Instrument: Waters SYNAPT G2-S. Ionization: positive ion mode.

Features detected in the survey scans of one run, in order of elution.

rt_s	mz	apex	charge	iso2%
274	221.078	2.6e3	-	-
274	301.162	2.6e3	-	-
274	451.155	2.4e3	-	-
274	177.128	2.3e3	-	-
274	175.112	1.8e3	-	-
274	263.067	1.8e3	-	-
274	107.049	1.6e3	-	-
274	207.104	1.5e3	-	-
274	159.030	1.1e3	-	-
274	353.159	9.1e2	-	-
274	120.082	8.0e2	-	-
274	159.957	6.9e2	-	-
274	442.091	5.6e2	-	-
274	297.112	4.2e2	-	-
274	174.127	3.2e2	-	-
278	221.116	1.6e3	-	-
278	307.115	1.3e3	-	-
278	233.153	1.2e3	-	-
278	291.157	5.7e2	-	-
282	235.133	3.1e3	-	-
282	450.175	2.7e3	-	-
282	273.109	1.1e3	-	-
282	387.161	1.1e3	-	-
282	193.133	9.9e2	-	-
282	245.894	8.9e2	-	-
287	407.108	2.5e3	-	-
287	205.122	2.5e3	-	-
287	364.060	1.5e3	-	-
287	232.997	1.2e3	-	-
287	415.140	1.2e3	-	-
287	393.149	7.6e2	-	-
287	154.020	7.1e2	-	-
287	486.231	6.6e2	-	-
287	331.228	5.5e2	-	-
287	199.149	5.2e2	-	-
287	110.977	3.8e2	-	-
287	187.148	3.0e2	-	-
290	191.143	1.6e3	-	-
290	235.094	4.0e2	-	-
290	116.975	3.1e2	-	-
